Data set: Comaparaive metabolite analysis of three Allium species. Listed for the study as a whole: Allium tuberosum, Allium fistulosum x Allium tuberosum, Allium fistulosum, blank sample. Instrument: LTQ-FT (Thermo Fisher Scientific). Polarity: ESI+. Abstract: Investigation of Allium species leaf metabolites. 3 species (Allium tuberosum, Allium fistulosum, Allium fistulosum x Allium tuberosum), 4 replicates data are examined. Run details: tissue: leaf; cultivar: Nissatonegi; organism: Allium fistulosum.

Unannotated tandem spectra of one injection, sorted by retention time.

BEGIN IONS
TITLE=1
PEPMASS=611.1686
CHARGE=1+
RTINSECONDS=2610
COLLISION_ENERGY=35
195.089 11
365.235 7
366.309 12
368.214 7
369.259 8
397.293 48
398.273 100
399.371 11
436.446 7
437.231 8
448.274 50
449.270 87
450.259 15
578.382 33
END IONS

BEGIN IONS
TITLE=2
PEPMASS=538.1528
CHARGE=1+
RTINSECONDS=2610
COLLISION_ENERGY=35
282.196 22
283.199 20
326.271 25
376.995 20
453.355 21
457.897 44
462.210 23
491.323 28
506.202 25
510.264 32
519.394 46
520.502 100
521.399 71
523.171 22
END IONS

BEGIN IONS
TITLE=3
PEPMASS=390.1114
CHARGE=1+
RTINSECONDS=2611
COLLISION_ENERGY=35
119.022 9
164.159 42
165.183 13
178.960 13
282.173 12
308.031 100
344.964 12
348.315 12
353.189 9
366.688 25
371.214 30
372.218 77
374.904 13
375.888 10
END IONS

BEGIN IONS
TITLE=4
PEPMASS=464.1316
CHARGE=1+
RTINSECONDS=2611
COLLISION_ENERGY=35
193.080 60
194.179 66
195.153 75
196.147 21
208.088 46
209.121 100
210.101 18
324.078 23
382.859 25
399.365 17
420.236 20
435.774 16
445.345 52
446.387 64
END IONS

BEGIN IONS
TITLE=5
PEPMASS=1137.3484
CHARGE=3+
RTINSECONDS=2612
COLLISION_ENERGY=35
997.483 35
1000.810 44
1040.740 40
1054.103 61
1079.672 76
1119.790 50
1184.129 39
1286.188 32
1367.632 40
1444.059 100
1444.810 48
1462.077 62
1486.104 36
1518.435 36
END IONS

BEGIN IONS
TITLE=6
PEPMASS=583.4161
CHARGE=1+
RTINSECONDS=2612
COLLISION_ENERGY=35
221.060 9
247.191 3
249.234 2
283.257 2
364.270 3
377.295 2
385.435 6
399.268 5
425.278 10
477.422 4
491.351 100
565.310 14
END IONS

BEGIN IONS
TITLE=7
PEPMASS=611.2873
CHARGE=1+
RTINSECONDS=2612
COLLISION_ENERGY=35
195.165 12
196.150 6
365.141 7
366.208 13
369.222 10
397.267 44
398.284 98
399.349 14
437.176 13
448.167 48
449.206 100
450.345 18
578.234 34
579.267 6
END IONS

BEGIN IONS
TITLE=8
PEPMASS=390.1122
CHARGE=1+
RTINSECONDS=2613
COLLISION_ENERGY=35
137.153 21
164.047 23
165.148 14
251.093 23
290.294 8
308.083 100
321.901 21
362.030 8
371.242 32
372.264 63
374.874 16
376.123 15
381.236 14
388.186 9
END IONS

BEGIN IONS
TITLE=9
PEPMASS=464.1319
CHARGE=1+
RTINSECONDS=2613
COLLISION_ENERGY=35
192.956 21
194.078 31
195.068 100
196.054 14
206.966 14
208.229 19
209.183 69
211.034 17
325.258 14
422.651 15
445.300 21
446.051 18
446.946 22
454.967 36
END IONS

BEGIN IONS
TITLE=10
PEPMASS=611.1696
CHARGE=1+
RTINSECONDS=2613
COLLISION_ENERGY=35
195.081 16
236.158 6
365.233 7
366.208 12
369.205 8
397.262 46
398.270 100
399.329 11
437.192 13
448.174 41
449.160 95
450.211 16
578.275 32
579.231 7
END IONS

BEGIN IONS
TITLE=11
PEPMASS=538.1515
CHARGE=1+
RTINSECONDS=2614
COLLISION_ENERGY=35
283.152 38
326.198 23
376.857 42
470.004 77
471.759 21
492.065 34
502.016 39
509.267 30
510.304 49
518.871 42
520.150 98
521.227 100
522.918 21
530.244 25
END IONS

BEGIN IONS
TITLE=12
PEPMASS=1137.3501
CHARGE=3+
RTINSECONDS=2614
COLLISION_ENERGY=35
962.259 24
1008.571 33
1040.274 27
1079.615 100
1109.741 19
1110.732 31
1119.680 46
1213.236 25
1286.946 18
1292.132 18
1443.907 31
1444.976 22
1462.381 28
1509.979 21
END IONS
